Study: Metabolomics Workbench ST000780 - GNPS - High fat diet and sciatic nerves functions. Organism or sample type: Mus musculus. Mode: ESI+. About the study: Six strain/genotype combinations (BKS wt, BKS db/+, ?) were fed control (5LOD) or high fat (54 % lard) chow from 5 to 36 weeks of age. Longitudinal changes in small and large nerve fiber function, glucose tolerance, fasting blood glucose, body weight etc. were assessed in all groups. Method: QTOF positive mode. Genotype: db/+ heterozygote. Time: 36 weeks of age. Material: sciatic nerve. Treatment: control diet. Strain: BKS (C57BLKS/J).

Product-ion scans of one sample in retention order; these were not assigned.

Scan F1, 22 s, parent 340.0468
287.0441:7 286.9397:5 285.0509:7 234.0363:3 232.0455:5 196.0715:2 181.0357:31 179.0395:100 177.0440:29 105.0921:5 90.0613:5 88.0649:12 73.0347:8 71.0380:11

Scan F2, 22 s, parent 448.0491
342.0399:55 340.0457:66 338.0479:17 289.0403:20 287.0459:60 285.0465:29 283.0520:8 251.0588:8 234.0383:19 232.0411:11 196.0703:9 181.0367:32 179.0387:100 177.0423:34

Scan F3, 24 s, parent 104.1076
60.0803:100 59.0724:8 58.0647:87 56.0492:2

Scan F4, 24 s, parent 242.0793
242.0768:100 207.1347:4 196.1039:11 188.8298:22 186.8362:4 183.0051:31 142.0586:10 121.9246:28 120.9254:9 114.8934:45 112.9106:11 112.8964:62 100.1137:11 98.9804:28

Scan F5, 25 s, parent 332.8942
332.8940:16 234.9172:54 136.9404:100

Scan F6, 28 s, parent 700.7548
602.7847:100 602.7574:13 585.3676:4 542.7379:21 504.7998:75 406.8263:32 332.8971:55 312.2418:6 308.8538:84 234.9156:45 210.8739:10 176.8825:10 136.9381:3 112.8955:10

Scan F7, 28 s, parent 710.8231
650.7753:43 612.8516:100 552.8137:35 514.8717:24 512.8715:34 454.8318:28 414.8935:39 356.8518:38 334.8908:47 332.8907:60 318.9223:44 236.9126:31 234.9180:32 136.9411:25

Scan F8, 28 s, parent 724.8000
724.7999:16 664.9281:12 626.8743:31 626.8310:87 624.7948:15 528.8494:100 468.8245:13 431.0022:22 430.8821:22 430.8682:10 332.9315:17 332.8950:80 234.9144:57 136.9402:27

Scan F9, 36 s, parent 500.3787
500.3766:100 483.3467:62 440.2162:4 425.2950:1 349.2699:2 291.2155:5 233.1723:10 175.1309:14 117.0888:11 115.0723:2 59.0513:9 57.0384:1

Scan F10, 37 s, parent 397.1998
397.1963:100 380.2143:5 379.3018:6 336.9795:4 277.0319:3 256.9631:14 250.0847:3 216.9502:11 157.1041:8 150.0262:8 149.0188:7 133.0678:2 119.0853:80 117.0689:3

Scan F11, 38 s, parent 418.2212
418.2230:100 401.3561:17 401.2336:13 383.3351:5 327.1582:4 201.1225:10 136.0811:8 135.0831:8 129.0604:4 122.0987:3 121.0920:19 120.0888:50 119.0846:50 114.8935:4

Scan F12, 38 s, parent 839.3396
839.3381:16 453.1671:100 451.7122:3 425.1346:25

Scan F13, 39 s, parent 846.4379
846.4411:16 432.2381:44 415.2110:100 281.1389:7 135.0804:4 119.0861:12

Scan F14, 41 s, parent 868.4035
454.1709:97 453.1667:100

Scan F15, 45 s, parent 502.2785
502.2782:100 500.6747:1 415.2105:31 281.1387:3 135.0803:4 119.0859:14 88.0769:33 70.0669:1

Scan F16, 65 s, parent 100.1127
100.1138:65 83.0873:74 55.0570:100 53.0412:4

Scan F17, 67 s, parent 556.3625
556.3590:100 522.2750:24 496.2862:14 496.1904:10 457.2585:22 414.1394:10 398.1534:22 397.1465:13 380.1477:35 371.2277:12 266.1516:12 257.1390:44 133.0871:8 100.1140:12

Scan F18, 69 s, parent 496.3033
496.3060:100 479.3872:3 478.3146:2 437.2214:4 397.1999:50 283.1760:4 263.1263:58 186.0779:2 185.0770:3 184.0744:4 182.9987:2 119.0847:9 100.1123:32 83.0861:2

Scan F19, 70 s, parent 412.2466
412.2505:57 395.3545:4 352.0623:6 352.0345:23 321.1500:7 293.0051:34 232.9816:54 217.0441:6 149.0179:6 131.0540:3 100.1136:100 83.0891:14 55.0555:6

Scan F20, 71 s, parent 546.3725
537.8547:26 474.7881:14 459.2438:100 449.3863:10 441.2348:28 366.1534:7 361.2749:10 353.2191:7 339.2870:34 291.2392:10 207.9964:52 185.0725:13 184.0719:21 89.0592:6

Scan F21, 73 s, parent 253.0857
253.0894:11 195.0355:100 152.9886:3 134.9783:6 116.9680:75 114.9535:3 88.9369:3 59.0631:49

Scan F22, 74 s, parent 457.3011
457.3012:100 399.3549:2 399.3302:6 399.2514:14 399.2266:6 396.9850:7 337.2076:2 327.2078:3 314.9846:7 299.1661:4 232.9841:2 133.0790:2 59.0626:48

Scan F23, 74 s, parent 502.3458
502.3467:22 493.8358:10 485.3426:11 485.2952:5 467.2773:4 405.3584:4 361.2757:100 313.2746:17 313.2545:4 269.2319:5 227.1833:4 159.1168:4 119.0864:7 88.0768:9

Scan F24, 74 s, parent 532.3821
532.3798:100 515.3790:4 515.3549:36 473.2019:7 472.2031:3 403.2319:10 338.2022:3 277.2146:11 209.1203:4 175.1043:4 165.0891:5 149.0918:3 133.0862:4 89.0633:5

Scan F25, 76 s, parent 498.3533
498.3490:43 481.3727:2 481.3087:3 399.2494:100 372.9582:7 344.9313:3 309.2932:4 299.1612:20 199.0724:15 101.0964:2 100.1141:10

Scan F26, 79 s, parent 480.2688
480.2726:39 478.3181:10 471.8350:5 471.8123:3 463.2204:4 451.3059:5 436.2625:14 434.2555:6 408.7505:3 339.2535:100 338.2757:5 308.2982:8 297.0783:3 281.0461:5

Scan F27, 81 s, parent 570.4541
570.4496:34 553.4222:9 552.3238:19 509.1956:10 371.2253:11 227.2043:6 195.0305:3 186.0718:8 185.0760:16 184.0726:100 177.1094:3 133.0845:3 124.9998:4 89.0637:3

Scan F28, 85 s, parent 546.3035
529.3724:100 487.2379:5 459.2516:5 403.2332:21 343.1943:8 335.2580:6 291.2321:21 247.2048:10 184.0743:9 177.1126:7 165.0918:6 133.0862:13 121.0645:5 89.0606:6

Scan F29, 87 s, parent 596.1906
596.1926:28 579.1639:100 549.1612:3 523.1026:44 493.0920:7 467.0351:2 415.1411:7 359.0796:7 117.0107:6

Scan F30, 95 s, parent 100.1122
100.1150:50 83.0878:71 55.0573:100 53.0425:5

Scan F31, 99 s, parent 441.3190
441.3130:100 383.3121:14 382.1648:24 317.1951:2 315.1893:11 195.0362:5 177.1170:7 165.0891:22 133.0846:4 121.0660:5 89.0629:1 59.0621:22

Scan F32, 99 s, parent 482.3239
482.3206:100 465.3794:35 447.2864:60 424.3308:14 421.2674:14 339.2936:77 331.1536:35 310.3145:79 283.1765:63 249.1387:12 235.1611:14 195.0330:15 183.0495:12 133.0863:16

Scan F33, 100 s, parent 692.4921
692.4907:100 675.4617:15 632.3008:4 632.2441:5 577.5141:10 528.3175:14 518.3303:16 518.3080:7 498.3465:26 497.3295:7 496.3423:8 459.2697:3 459.2464:4 305.2490:3

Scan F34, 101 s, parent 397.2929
397.2917:100 380.3214:6 380.2172:5 336.9756:3 293.2944:29 277.2081:8 277.0355:6 271.1627:6 271.1475:8 216.9509:3 150.0266:6 149.0212:11 135.0794:4 100.1154:3

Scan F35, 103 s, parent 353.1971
311.1885:8 294.1815:5 293.1799:100 293.0047:12 250.9848:3 232.9837:7 195.0335:3

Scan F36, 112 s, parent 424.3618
407.3347:54 320.3133:4 239.1485:100 195.1230:3 177.1116:7 151.0970:2 133.0861:27 89.0609:17 85.0296:3

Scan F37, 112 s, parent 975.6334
975.6288:44 522.3552:19 496.3376:100 478.3289:5 184.0730:4

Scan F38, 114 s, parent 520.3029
520.3063:100 504.3540:9 503.3068:6 498.7863:13 489.7787:28 475.2089:24 459.2134:6 457.2006:65 321.2149:8 195.0314:4 192.9625:4 184.0732:16 136.9321:4 104.1104:12

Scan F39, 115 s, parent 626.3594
626.3617:100 608.3409:8 590.3522:22 572.3361:10 554.3241:6 544.3339:11 542.3218:96 524.3127:7 485.2626:10 463.2165:4 282.2788:6 276.0618:10 220.0385:8 188.0923:6

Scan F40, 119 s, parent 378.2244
337.2146:2 337.2031:3 320.2024:4 319.1934:100 299.0056:4 297.0102:2 279.0934:50 257.9652:14 256.9637:9 201.0482:8 196.9210:2 100.1129:13 59.0659:2

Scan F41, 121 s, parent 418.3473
418.3524:5 401.3265:17 383.3145:100 327.2951:3 309.2787:12 291.2707:3 281.2856:4 273.2525:2 100.1131:4

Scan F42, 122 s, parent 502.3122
459.2460:100 443.2656:2 443.2491:7 441.2365:23 379.2805:3 339.2890:17 195.0026:3

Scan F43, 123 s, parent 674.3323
618.0056:4 561.0651:7 502.2967:3 480.3433:100 480.3023:36 478.8169:6 477.0181:3 462.2908:7 339.2928:13 300.2902:4 195.0345:52 184.0740:8 134.9822:4 116.9677:11

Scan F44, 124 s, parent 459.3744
459.3790:100 442.3147:3 402.0904:3 401.3592:3 399.2603:20 398.2644:3 362.3430:3 338.9626:2 319.1884:2 283.2827:4 282.2804:4 278.1863:4 195.0401:2 59.0625:40

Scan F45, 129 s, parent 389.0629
389.0655:6 371.0549:20 195.0360:100 134.9784:4 116.9684:29

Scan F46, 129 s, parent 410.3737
410.3730:100 393.3195:1 393.2451:2 393.2260:8 375.2596:3 335.2859:1 279.1578:1 261.1541:1 167.0361:2 149.0236:21 115.0761:2 59.0628:53

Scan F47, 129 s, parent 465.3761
447.3058:59 422.2723:2 391.2783:16 390.2737:2 311.3132:54 310.3112:10 293.3028:100 292.2978:15 173.0194:3 155.0112:3

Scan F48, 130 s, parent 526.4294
526.4293:100 509.4027:9 509.1837:35 453.1215:12 397.0585:4 341.3033:1 327.2003:48 283.1739:2 239.1502:1 223.0511:5 221.1373:2 177.1115:6 133.0857:12 89.0610:7

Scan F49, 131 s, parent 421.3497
421.3441:100 404.2742:41 386.3398:25 368.3457:58 326.0437:34 312.2357:33 275.0128:21 270.2334:21 256.9971:30 239.1461:92 202.1654:18 172.1267:37 157.0984:18 133.0873:25

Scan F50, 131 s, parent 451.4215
451.4244:51 352.3184:100 335.2941:16 317.2771:3 100.1131:41 83.0949:4 83.0860:2 81.0710:2 59.0637:8 55.0564:2

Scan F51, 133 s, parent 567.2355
567.2363:100 509.4054:1 509.3774:12 509.2987:1 508.3799:4 507.2549:2 507.2325:1 446.2058:1 373.0956:1 373.0592:1 197.0403:1 196.0392:1 195.0395:2 59.0632:23

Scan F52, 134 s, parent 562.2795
562.2833:26 502.2610:100 459.2188:16 441.2074:98 235.9940:3 161.9616:4

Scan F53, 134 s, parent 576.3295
576.3299:100 531.2711:70 411.1761:3 397.1978:11 307.1175:3 263.1266:12 135.0791:2 133.0664:7 119.0858:29

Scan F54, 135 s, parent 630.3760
630.3758:100 628.3603:1 531.2731:36 411.1779:2 397.2013:7 307.1182:2 263.1272:5 235.1482:1 133.0653:3 119.0863:12 100.1132:12 83.0870:1

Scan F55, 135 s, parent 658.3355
658.3420:91 464.3140:61 459.2599:3 446.3070:6 317.3044:3 310.3122:7 292.2968:3 195.0361:100 134.9831:3 116.9668:10

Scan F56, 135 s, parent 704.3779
704.3848:25 530.3542:7 523.1913:3 510.3520:100 492.3389:4 464.3135:6 326.3051:3 302.3167:6 302.3011:6 196.0423:5 195.0381:21 184.0747:8

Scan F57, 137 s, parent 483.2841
483.2862:100 466.3742:19 464.3071:9 459.2120:34 446.2381:5 441.2071:36 403.2025:5 310.3075:15 292.3009:9 284.1792:12 283.1752:20 161.9676:5 136.9274:5 104.1079:6

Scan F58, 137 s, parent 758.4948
758.5024:60 637.2731:3 630.3759:2 503.1107:2 502.2603:100 459.2130:8 441.2062:63 236.0057:3

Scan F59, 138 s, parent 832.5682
832.5679:100 829.9532:1 554.2515:2 531.2694:10 502.2469:1 411.1733:1 302.3044:56 284.2946:13 283.2798:1 282.2814:1 266.2874:1 119.0850:2

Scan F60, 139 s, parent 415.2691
355.2161:20 313.2045:11 303.0813:2 296.2011:2 295.1945:100

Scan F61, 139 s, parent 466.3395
464.8308:4 448.3114:100 423.2856:32 392.2823:13 391.2780:3 312.3166:49 311.3145:15 310.3102:17 294.3057:71 293.3046:25 292.2994:40 173.0197:11 155.0099:5 62.0623:6

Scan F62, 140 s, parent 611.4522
611.4497:17 593.3384:4 551.4313:93 551.2802:5 524.3638:5 491.2339:15 490.2305:7 483.2822:22 459.2179:10 356.0592:5 355.2210:14 355.0734:4 313.2060:16 295.1950:100

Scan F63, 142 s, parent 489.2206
489.2230:100 471.3322:5 446.2562:5 429.2258:5 428.2511:8 369.2091:7 359.2653:6 295.1938:5 250.9904:8 232.9819:32 195.0377:18 148.8914:5 146.8738:7 133.0888:5

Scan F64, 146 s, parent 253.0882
253.0885:10 195.0356:100 134.9784:6 116.9681:67 114.9539:3 88.9378:4 59.0626:37

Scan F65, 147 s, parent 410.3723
410.3699:79 393.2579:9 393.2266:25 375.1784:4 350.0593:4 261.1462:11 172.1497:5 167.0365:15 155.1172:6 149.0229:100 115.0760:5 113.1332:4 71.0880:4 59.0623:18

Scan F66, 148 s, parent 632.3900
632.3857:100 547.3574:11 533.3616:3 533.2892:25 512.1948:2 350.0645:7 328.2213:9 327.2437:3 327.2256:5 237.1582:2 120.0950:4 119.0868:8 100.1231:3 100.1110:10

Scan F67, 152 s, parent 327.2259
327.2274:100 310.2822:1 309.2990:2 251.0396:1 233.0310:2 228.0916:1 215.0278:5 168.0566:1 152.0649:4 98.9923:1 98.9829:1 83.0849:1 77.0427:1 62.0620:2

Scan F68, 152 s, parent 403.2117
403.2115:100 401.2328:4 385.2891:2 343.1971:20 339.2232:4 321.2077:5 284.2722:3 248.1643:3 59.0614:1

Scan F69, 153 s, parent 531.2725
531.2664:100 506.3593:26 472.3123:81 472.2912:51 471.3067:13 397.1954:27 368.3171:11 341.3176:11 337.2220:18 184.0753:39 157.1032:10 133.0655:15 119.0869:47 104.1074:9

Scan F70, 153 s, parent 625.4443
625.4411:100 565.2524:17 526.3794:5 525.3764:1 525.3625:2 459.2129:1 437.2939:1 371.2365:1 371.2168:3 343.2070:2 343.1938:3 321.2067:1 300.2903:1 232.9881:1

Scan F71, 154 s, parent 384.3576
384.3563:61 349.0250:3 325.1968:4 324.2113:2 288.9251:6 59.0627:100

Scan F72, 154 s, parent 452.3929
452.3909:77 435.3663:34 434.3032:7 378.2776:3 298.3095:9 280.2995:20 239.1490:100 195.1231:3 177.1126:6 151.0978:3 133.0861:21 89.0605:13

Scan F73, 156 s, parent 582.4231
582.4227:11 524.3693:100 506.3602:6 300.2910:2 184.0739:12 104.1079:2

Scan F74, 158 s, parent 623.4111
623.4175:100 565.3671:9 563.3192:5 563.2583:6 547.3534:10 525.3697:4 524.3687:76 507.2928:4 506.3575:5 435.3041:23 429.3757:30 428.3716:7 184.0734:7 59.0628:9

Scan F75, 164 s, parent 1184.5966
1184.5975:41 854.3190:9 853.3099:6 660.2875:2 659.2904:5 637.3127:3 548.2982:11 531.2718:100 529.5859:2 397.2039:5 119.0857:3

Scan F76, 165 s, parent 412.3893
412.3906:100 368.1972:4 354.2794:5 353.2658:41 352.0384:5 293.0061:18 232.9848:7 218.0172:15 217.0195:18 149.0288:2 148.8885:4 100.1117:16 83.0860:2 59.0630:55

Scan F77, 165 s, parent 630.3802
630.3784:100 595.1088:2 531.2692:58 529.5898:4 517.0086:3 436.3510:3 411.1671:3 397.2033:11 307.1177:6 282.2765:5 263.1251:6 239.0070:3 119.0863:21 100.1133:9

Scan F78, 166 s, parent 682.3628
682.3566:100 637.2981:22 581.2415:10 517.3882:3 516.8976:6 516.4238:1 515.4022:2 393.0796:2 351.7607:2 351.3246:1 351.2621:4 350.2619:3 332.2888:2 184.0728:1

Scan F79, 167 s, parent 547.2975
547.2912:17 487.2911:2 429.2555:5 427.0173:2 353.2664:10 295.1902:3 217.0174:100

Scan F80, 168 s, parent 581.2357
581.2419:100 579.4073:1 525.1765:16 469.1165:2 413.0592:1 411.1053:1 396.3576:2 393.1010:2 393.0804:3 337.0225:9 301.1236:1 251.1097:1 239.0483:1 147.1181:1

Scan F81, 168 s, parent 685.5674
650.5379:6 412.3104:5 355.2721:72 355.2076:2 354.2695:100 353.2649:77

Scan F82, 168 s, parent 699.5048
699.5068:100 639.5123:5 639.4830:9 639.2999:12 625.4728:45 607.4605:27 461.2934:6 461.2554:9 429.2397:6 387.2415:26 369.2496:14 369.2316:26 351.2186:5 295.1930:46

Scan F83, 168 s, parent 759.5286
759.5247:72 699.5032:30 625.4697:10 607.4613:9 447.2654:2 429.2515:100 387.2415:7 369.2318:13 313.2039:4 295.1937:35

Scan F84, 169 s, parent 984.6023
984.6057:4 654.3290:48 637.3036:100 581.2394:10

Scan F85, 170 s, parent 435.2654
435.2632:24 375.2466:22 353.2651:100 314.9894:2 301.2119:12 137.0233:3 104.9920:9

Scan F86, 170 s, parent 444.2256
444.2240:100 426.2169:11 426.2088:9 384.2031:11 324.2312:5 313.2693:36 310.1692:54 239.2389:3 206.0189:1 205.9985:14 169.9769:14 157.9786:9 145.9724:14 113.9541:4

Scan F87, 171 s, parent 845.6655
785.4985:5 773.4384:4 721.4880:38 680.5314:22 660.5962:7 647.4502:7 515.8980:3 515.3959:100 515.2546:7 515.2019:3 451.2351:2 409.2202:8 387.2372:2 350.2578:58

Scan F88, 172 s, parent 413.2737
413.2717:96 354.2874:7 354.2678:7 353.2587:8 311.0132:11 293.0052:100 279.2202:10 250.9930:20 232.9819:93 195.0340:8 175.0444:30 148.8889:10 146.8732:5 59.0617:7

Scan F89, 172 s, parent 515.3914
515.3939:90 455.2726:59 455.2358:7 455.2123:12 409.2199:21 395.2435:10 369.2297:8 353.2691:33 350.2592:100 339.2252:13 321.2079:80 295.1968:35 231.1430:14 217.0175:8

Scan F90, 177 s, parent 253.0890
253.0895:9 195.0361:100 152.9885:2 134.9793:5 116.9683:65 114.9531:2 88.9379:3 59.0631:41

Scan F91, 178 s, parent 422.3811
405.3543:30 387.3382:21 387.3204:9 379.3697:57 336.3232:25 334.3140:13 321.2084:9 319.2859:100 301.2726:13 195.0341:33 151.0985:19 133.0858:12 89.0615:8 70.0670:25
